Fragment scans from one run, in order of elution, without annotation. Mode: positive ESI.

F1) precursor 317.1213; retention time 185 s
105.029 100
149.056 79
182.053 24
197.078 20
179.029 18
150.060 13
194.053 10
166.056 10
205.046 10
152.044 10
183.059 10
133.022 8
106.031 7
151.034 7
209.074 7
178.059 7
179.061 6
221.071 6

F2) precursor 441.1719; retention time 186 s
441.172 100
261.067 13
251.124 11
204.069 10
241.132 10
233.083 9
203.043 8
149.055 7
439.229 7
215.021 7
229.073 7
159.030 7
384.191 7
219.102 7
259.037 7
210.061 6
227.100 6
250.110 6

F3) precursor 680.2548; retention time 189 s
365.135 100
337.104 47
366.138 21
338.104 11
367.138 3

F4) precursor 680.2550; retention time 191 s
365.133 100
337.102 52
366.137 22
338.105 7
283.148 2
367.136 2

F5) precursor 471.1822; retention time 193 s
471.181 100
234.085 58
283.148 42
281.135 23
261.111 20
328.099 17
265.139 14
185.039 11
259.072 10
284.123 10
182.053 10
261.077 9
204.050 9
277.109 9
151.080 9
329.126 9
193.073 9
235.073 9

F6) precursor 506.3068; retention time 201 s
267.151 100
230.136 44
265.140 38
277.188 32
207.098 26
337.098 24
268.157 17
196.127 15
239.138 12
422.258 10
279.203 10
325.212 9
199.177 8
219.065 8
261.113 7
295.150 7
326.208 7
184.131 6

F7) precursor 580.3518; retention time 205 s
337.102 100
267.156 27
265.136 11
338.104 10
265.101 8
173.052 7
267.114 6
181.050 6
266.139 5
301.098 5
309.123 5
262.116 5
99.041 5
167.065 5
337.154 4
249.100 4
209.110 3
297.164 3

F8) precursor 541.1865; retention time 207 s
541.185 100
539.266 38
295.148 24
337.101 19
229.133 18
479.188 16
397.146 14
234.082 13
329.083 13
249.059 12
167.065 11
523.281 11
365.141 11
371.151 11
163.069 11
481.168 9
297.161 9
481.260 8

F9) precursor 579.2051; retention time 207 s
267.155 100
337.103 94
167.067 14
338.106 12
387.142 11
268.157 10
265.138 10
579.202 9
365.133 6
181.046 5
267.117 5
417.154 5
173.054 5
149.055 5
205.083 4
235.091 4
388.151 4
366.131 3

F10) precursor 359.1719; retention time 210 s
105.029 100
163.071 44
181.045 22
235.082 16
106.032 14
199.064 12
164.071 8
209.043 7
167.073 7
180.176 6
217.083 6
163.050 5
262.103 5
118.089 5
149.066 5
213.099 5
137.025 5
237.077 5

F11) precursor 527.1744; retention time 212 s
181.046 100
267.153 25
185.076 25
479.245 23
265.136 19
525.287 19
153.049 17
182.052 17
219.101 9
295.119 8
283.145 8
281.132 8
155.068 7
337.100 7
297.066 7
151.036 7
325.086 5
480.267 5

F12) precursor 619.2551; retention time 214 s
619.256 100
473.200 35
349.110 23
311.146 16
312.147 12
249.108 10
307.145 8
267.152 8
211.091 7
181.048 6
474.198 6
443.158 6
331.097 6
616.346 5
440.168 5
163.072 5
507.175 5
309.170 5

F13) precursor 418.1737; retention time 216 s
249.109 100
301.131 27
233.113 26
251.123 18
181.046 14
352.155 13
250.115 12
275.120 10
283.119 10
252.129 8
266.112 8
167.065 8
219.098 7
225.097 7
235.095 6
207.094 6
265.110 6
352.657 6

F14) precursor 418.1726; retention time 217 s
249.111 100
301.126 30
399.068 24
283.121 21
159.080 19
207.049 19
210.080 18
191.065 18
105.026 15
223.136 15
185.045 15
233.073 15
167.068 15
229.105 14
233.111 14
334.096 14
266.116 14
352.173 13

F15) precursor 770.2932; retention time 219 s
160.039 100
350.114 17
191.078 14
351.114 10
181.050 10
161.040 7
249.111 6
505.131 6
114.030 5
351.169 4
353.179 4
454.113 4
343.102 3
500.219 3
87.043 3
561.298 3
237.135 3
468.167 3

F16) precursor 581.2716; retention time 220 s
267.155 100
268.158 16
337.102 15
265.139 5
269.160 2

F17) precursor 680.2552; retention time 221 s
365.134 100
337.102 40
366.137 24
181.047 11
338.107 7
343.098 4
365.198 3
367.140 2
133.081 2
199.061 2

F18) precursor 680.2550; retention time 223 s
365.133 100
337.102 49
366.136 24
338.106 9
243.096 3
367.141 3
363.175 2
365.189 2
181.045 2

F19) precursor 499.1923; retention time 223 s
181.048 100
499.190 29
261.113 19
337.112 15
183.026 14
163.079 12
149.057 12
241.143 10
398.970 9
241.079 9
291.124 9
236.133 9
287.068 9
442.157 9
234.059 8
327.084 8
267.161 8
161.050 8

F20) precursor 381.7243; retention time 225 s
133.082 100
215.016 67
149.055 60
177.110 59
240.088 57
218.100 52
89.055 51
321.120 51
219.064 49
87.041 43
222.066 43
297.098 42
248.061 37
379.205 37
177.004 36
161.073 33
283.175 33
105.031 32

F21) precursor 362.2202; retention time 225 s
163.071 100
105.029 75
181.044 34
164.074 23
243.094 11
89.053 9
137.057 9
106.032 7
188.058 6
149.054 5
123.078 5
165.082 5
133.085 5
165.121 5
277.058 4
83.081 4
165.005 4
345.076 4

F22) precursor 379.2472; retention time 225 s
133.082 100
251.077 37
167.070 33
219.104 32
277.093 31
203.058 30
113.057 28
179.000 26
240.075 25
259.080 23
239.145 21
293.119 21
177.111 21
189.042 21
377.188 20
283.174 20
305.777 20
195.037 19

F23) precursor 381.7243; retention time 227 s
133.081 100
240.080 69
363.176 68
149.055 64
319.106 62
287.142 57
380.208 57
356.112 53
231.079 51
215.017 48
233.069 45
283.170 45
221.137 44
290.085 44
309.128 43
219.009 42
181.053 40
307.178 39

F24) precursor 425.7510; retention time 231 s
177.108 100
167.068 97
133.081 91
89.055 45
163.072 34
283.177 28
225.139 27
221.138 27
180.983 20
144.072 19
193.085 19
124.077 18
168.072 18
289.087 18
195.126 16
239.147 16
166.089 15
155.098 14

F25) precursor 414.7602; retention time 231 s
133.083 100
89.056 58
177.107 48
102.062 23
413.189 16
245.043 15
232.123 14
215.013 12
295.087 11
284.127 11
265.104 10
287.141 10
203.064 10
105.030 10
208.118 10
380.202 9
226.992 9
243.149 9

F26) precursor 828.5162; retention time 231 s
133.081 100
177.109 56
828.511 53
811.494 36
309.187 28
221.137 22
131.067 21
812.493 19
89.054 18
353.215 15
87.038 11
327.196 11
219.124 10
604.198 10
175.094 10
134.092 10
239.149 9
117.089 8

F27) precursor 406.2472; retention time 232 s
272.149 100
273.151 21
89.055 10
133.081 8
167.066 7
177.113 5
233.071 5
247.086 5
404.182 5
149.056 4
111.069 4
251.075 3
124.078 3
370.075 3
181.114 3
316.168 3
252.089 3
351.218 3

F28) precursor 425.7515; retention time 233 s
167.066 100
133.082 69
89.056 43
233.067 18
225.148 18
166.086 17
424.243 16
252.087 16
180.987 16
190.076 15
163.079 13
144.079 12
263.108 12
179.139 12
245.066 12
134.087 11
232.127 11
285.118 11

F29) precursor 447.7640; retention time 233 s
370.079 100
236.031 50
133.082 48
177.110 35
221.135 26
89.055 26
135.054 21
337.103 20
446.186 17
283.171 12
124.073 11
419.224 11
371.084 10
445.177 10
181.047 10
365.093 9
349.175 8
206.074 7

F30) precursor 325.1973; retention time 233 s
325.196 100
323.179 14
91.045 13
159.035 12
105.030 11
189.056 10
223.081 10
91.026 10
195.027 9
135.074 9
200.078 9
89.025 9
229.092 9
112.083 9
269.132 9
95.044 9
129.050 9
213.022 9

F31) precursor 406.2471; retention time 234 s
272.147 100
273.151 18
259.098 9
291.105 7
221.009 6
169.078 6
263.078 5
224.084 5
343.109 5
201.121 5
147.042 5
161.033 5
295.129 5
205.135 5
161.097 5
391.198 5
217.091 5
224.131 4

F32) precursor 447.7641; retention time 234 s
133.082 100
177.109 78
283.179 32
89.056 30
370.083 27
166.084 27
263.079 23
221.134 18
144.077 16
445.224 15
225.071 14
239.162 13
195.122 12
146.090 12
446.231 12
261.107 11
389.168 11
375.189 11

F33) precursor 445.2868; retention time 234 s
133.082 100
177.109 87
221.131 30
89.054 24
283.170 22
263.078 19
257.068 19
166.087 18
134.083 14
245.068 12
233.081 11
265.139 11
117.086 10
305.145 10
219.116 10
425.206 9
89.078 9
97.022 9

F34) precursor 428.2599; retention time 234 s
232.068 100
263.078 59
261.040 53
133.083 43
245.070 30
279.052 26
233.078 25
239.122 24
177.111 21
217.045 20
211.090 19
149.056 17
413.119 16
102.062 14
238.150 14
259.045 14
425.230 13
163.070 13

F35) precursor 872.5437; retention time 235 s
133.082 100
872.548 79
855.522 35
89.056 35
221.136 27
175.092 25
177.109 16
353.214 14
856.524 14
497.156 13
134.083 11
265.168 10
400.191 9
684.168 8
485.298 7
219.120 7
239.149 7
547.336 7

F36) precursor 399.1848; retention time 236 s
229.088 100
247.100 74
211.091 55
248.101 19
381.173 12
191.073 11
230.093 11
249.097 10
193.068 10
231.091 9
245.065 6
213.075 4
382.179 4
203.110 3
209.076 3
212.078 3
201.088 3
337.152 2

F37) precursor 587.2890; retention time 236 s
399.185 100
400.187 29
247.100 12
401.185 12
263.078 11
381.176 11
415.161 9
382.178 6
229.087 6
337.105 5
398.185 4
383.171 3
248.102 3
181.042 3
416.161 2
349.179 2

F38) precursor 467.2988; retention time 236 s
133.082 100
177.108 43
89.054 34
283.173 28
221.137 18
465.242 14
281.134 10
279.118 9
243.121 8
265.162 8
155.096 8
239.151 8
449.223 8
267.158 7
181.041 6
201.086 6
195.118 5
298.106 5

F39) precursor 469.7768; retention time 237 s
133.082 100
177.108 74
89.055 60
283.174 41
221.134 33
261.107 32
259.089 27
166.090 26
239.146 24
195.119 16
327.196 15
117.087 14
265.165 12
178.113 12
463.249 10
281.137 9
284.137 9
467.261 9

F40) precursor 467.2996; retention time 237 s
177.108 100
133.083 98
89.056 23
221.136 22
283.170 22
239.143 17
279.120 14
102.062 14
268.099 13
178.114 13
87.036 12
381.181 11
123.039 10
124.073 9
465.284 9
105.055 9
157.081 9
80.048 8

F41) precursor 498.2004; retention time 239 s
107.045 100
281.152 59
187.108 48
268.093 33
133.061 31
498.199 25
282.154 19
108.048 14
495.273 12
299.165 10
161.093 10
147.077 9
188.111 9
417.170 8
291.086 8
259.091 7
185.040 5
494.775 5

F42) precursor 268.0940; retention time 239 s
107.045 100
207.029 51
225.044 43
134.994 29
158.989 26
249.143 22
177.008 21
135.078 19
181.012 19
98.969 18
93.066 16
108.047 15
107.080 15
153.005 15
191.067 14
207.055 14
250.150 13
189.018 13

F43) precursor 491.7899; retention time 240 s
133.081 100
177.109 71
89.054 50
131.065 20
221.136 19
239.148 17
107.044 16
166.086 13
188.102 13
144.073 12
187.107 12
283.173 12
233.075 12
327.198 11
281.139 10
178.115 9
102.065 9
175.094 8

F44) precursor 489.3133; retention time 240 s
133.082 100
177.109 57
89.056 47
221.135 25
283.174 20
102.062 18
117.086 16
124.078 13
87.042 12
240.111 12
233.076 12
281.139 12
188.100 11
107.045 11
281.111 11
195.125 10
282.135 10
123.035 10

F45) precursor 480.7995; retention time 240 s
107.045 100
187.108 54
281.152 50
133.082 41
133.060 39
177.109 24
147.077 22
89.054 14
479.258 9
145.058 9
149.055 9
161.091 9
283.168 8
121.060 8
221.138 7
267.151 7
282.152 7
124.078 7

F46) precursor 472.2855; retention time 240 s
261.107 100
263.124 80
233.075 71
265.139 16
268.099 14
262.110 14
133.082 13
89.054 8
364.132 7
469.279 6
234.080 6
301.093 6
264.129 5
274.093 5
149.054 5
80.048 5
124.081 5
107.045 5

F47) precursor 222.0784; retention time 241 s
199.042 100
105.029 65
200.043 31
149.055 22
181.031 19
201.040 16
207.043 15
163.022 13
173.013 7
183.031 6
106.033 5
208.049 5
137.045 4
199.087 4
190.036 4
129.039 3
189.035 3
145.005 3

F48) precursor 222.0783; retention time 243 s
199.043 100
105.029 62
181.032 34
200.044 26
201.042 18
149.055 14
207.047 13
165.019 12
163.019 12
182.036 9
165.058 7
145.008 6
101.019 6
208.048 5
189.036 4
119.027 4
121.030 4
190.037 3

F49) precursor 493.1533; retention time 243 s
388.108 100
181.046 63
285.062 57
303.029 42
267.054 33
185.077 26
107.045 21
297.147 20
133.062 18
285.018 14
233.076 13
215.019 12
191.106 11
465.110 11
459.130 10
224.048 9
311.078 9
296.071 9

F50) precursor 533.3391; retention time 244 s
133.082 100
177.108 75
89.055 31
323.144 31
283.171 27
233.074 22
221.135 19
323.176 17
144.074 13
134.081 11
232.125 11
325.197 10
321.161 10
188.100 10
531.176 10
175.092 10
324.141 8
155.093 8

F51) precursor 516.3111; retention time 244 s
305.135 100
133.082 50
230.068 45
177.109 37
233.074 30
303.117 23
124.074 20
151.038 19
306.140 19
307.113 19
307.149 16
305.100 16
365.014 16
149.056 16
90.059 13
295.048 13
309.128 12
513.269 12

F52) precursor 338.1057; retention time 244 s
215.020 100
105.029 80
199.041 29
197.009 28
233.030 26
198.010 23
160.988 20
178.996 19
149.056 19
163.021 17
285.064 14
106.030 12
181.032 11
155.019 11
201.039 10
145.014 10
216.023 9
289.060 9

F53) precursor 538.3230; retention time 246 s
133.083 100
177.109 69
337.101 41
155.095 30
89.053 25
102.061 22
279.134 20
239.147 20
221.136 19
535.794 15
331.025 15
131.064 13
223.151 13
313.054 13
325.199 12
181.044 12
328.149 12
479.248 12

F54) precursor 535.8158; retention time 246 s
133.081 100
337.103 67
177.108 57
323.146 38
325.197 32
324.139 28
144.072 26
323.188 24
365.134 23
325.153 21
527.305 20
327.197 18
239.144 16
131.067 15
233.075 15
89.055 15
533.333 14
365.024 14

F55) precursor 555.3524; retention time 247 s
133.083 100
177.109 56
89.055 36
283.172 29
365.020 12
134.086 11
221.134 11
293.083 10
553.295 10
131.067 10
144.072 10
337.101 9
265.164 8
166.087 8
175.092 8
305.126 7
309.185 7
188.097 7

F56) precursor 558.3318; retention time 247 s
133.082 100
177.112 47
89.056 42
337.104 39
283.170 26
155.097 20
144.072 16
233.075 15
515.156 11
533.161 10
351.167 10
240.154 9
496.688 9
338.106 9
279.136 8
181.042 8
515.372 7
349.163 7

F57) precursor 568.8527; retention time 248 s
133.083 100
177.109 67
89.057 21
283.171 19
567.293 17
337.105 16
144.072 11
309.189 7
221.136 7
146.089 7
265.171 7
327.074 7
134.087 7
199.128 7
309.060 7
164.099 6
327.213 6
338.103 6

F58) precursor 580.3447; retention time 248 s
133.082 100
177.108 59
337.101 58
221.138 37
89.055 29
283.173 27
166.084 20
421.153 20
267.157 18
338.105 17
365.131 16
175.093 16
210.112 15
507.273 12
134.087 11
309.187 10
144.069 10
188.104 10

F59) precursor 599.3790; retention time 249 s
133.082 100
177.109 54
89.055 30
221.134 19
283.171 13
337.103 12
188.100 12
327.199 11
309.189 11
365.130 10
265.167 10
155.094 8
166.086 8
144.072 8
590.860 8
134.087 7
199.121 7
87.040 7

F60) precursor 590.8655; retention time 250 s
133.082 100
177.111 96
365.133 76
337.107 50
366.139 43
221.134 38
89.056 33
277.104 23
338.110 17
283.171 16
379.211 14
219.116 13
305.129 13
279.155 12
353.209 12
277.143 11
589.318 10
123.040 10

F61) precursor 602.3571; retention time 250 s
133.082 100
177.110 53
89.056 29
221.136 29
365.133 25
283.170 22
188.100 19
166.087 18
263.085 11
337.101 11
366.137 11
602.363 10
144.074 10
210.114 9
327.198 9
265.162 9
175.092 7
289.141 7

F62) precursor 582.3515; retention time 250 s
133.082 100
177.107 63
337.102 54
267.152 32
338.108 30
267.119 21
283.170 21
221.135 15
175.093 13
403.136 13
265.146 11
187.073 11
579.375 11
287.140 9
580.342 9
213.073 9
219.118 9
580.190 8

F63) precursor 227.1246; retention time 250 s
105.029 100
149.061 18
105.064 15
127.071 13
106.032 10
93.068 8
197.009 8
79.051 8
127.006 7
77.035 7
210.104 7
156.039 7
199.045 7
134.098 7
189.053 6
97.059 6
91.051 6
131.081 6

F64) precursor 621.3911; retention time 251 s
133.082 100
277.099 79
177.109 75
221.134 36
89.055 26
337.100 18
283.173 18
210.113 17
265.160 15
365.135 13
113.057 12
232.127 12
397.238 12
309.185 12
327.197 11
279.153 10
131.065 10
243.146 9

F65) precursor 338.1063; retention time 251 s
215.026 100
109.096 74
239.070 60
280.162 49
280.105 45
150.086 45
153.068 45
155.106 44
105.028 43
115.019 43
239.105 43
291.164 42
338.111 42
130.032 41
225.060 41
176.027 40
194.101 39
165.972 38

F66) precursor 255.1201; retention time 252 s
105.028 100
149.057 84
106.034 15
215.022 12
209.067 11
160.984 9
163.039 8
150.057 7
91.053 6
181.030 6
72.940 6
194.093 6
198.021 6
120.030 6
217.045 6
121.023 5
131.004 5
197.014 5

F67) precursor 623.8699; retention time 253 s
133.083 100
177.110 36
221.137 32
283.171 23
622.035 21
365.130 18
239.146 16
89.054 15
232.128 13
245.137 13
188.099 13
327.198 11
337.102 11
233.082 11
281.154 11
622.342 11
623.878 8
461.169 8

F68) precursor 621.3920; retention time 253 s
277.101 100
133.082 55
305.134 44
337.102 35
365.135 35
177.108 28
278.110 15
89.057 14
619.163 14
619.337 12
175.102 11
178.115 10
219.121 10
307.147 10
309.195 10
131.063 9
337.044 9
309.164 9

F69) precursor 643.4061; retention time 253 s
133.082 100
177.110 61
89.055 21
221.133 20
149.058 19
166.085 16
283.171 16
188.100 14
641.364 14
210.112 14
634.887 13
365.131 12
239.143 12
144.076 12
327.200 11
309.186 10
643.405 10
397.240 10

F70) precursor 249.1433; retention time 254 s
209.067 100
191.056 42
227.074 26
199.045 14
128.059 12
210.069 11
111.073 11
173.045 11
105.065 11
113.956 11
105.030 10
189.080 10
173.059 10
83.047 10
218.006 10
184.074 9
127.003 9
149.010 9

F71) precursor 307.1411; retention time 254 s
209.066 100
191.055 29
155.034 14
173.046 14
227.077 9
210.073 5
211.073 4
192.059 2

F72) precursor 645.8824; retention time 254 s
149.056 100
177.109 82
133.083 81
337.104 41
315.119 33
645.880 30
188.103 27
221.133 22
150.059 20
335.182 19
365.188 17
265.164 16
89.055 14
239.133 14
90.061 13
391.179 13
481.277 12
121.061 11

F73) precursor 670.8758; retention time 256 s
181.046 100
343.100 18
133.083 14
331.153 13
670.867 9
325.082 8
163.070 8
343.157 7
199.058 5
221.137 4
287.121 4
177.108 4
182.047 4
667.895 3
391.182 3
353.185 3
365.130 3
317.106 3

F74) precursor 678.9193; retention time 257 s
365.134 100
337.102 60
366.136 24
338.105 8
367.139 5
365.191 4
337.197 4
163.070 2

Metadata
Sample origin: Homo sapiens
Mass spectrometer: maXis
Study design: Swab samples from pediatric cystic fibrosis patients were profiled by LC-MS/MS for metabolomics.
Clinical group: pediatric cystic fibrosis
Method: maXis LC-MS/MS
Project: Pediatric CF samples
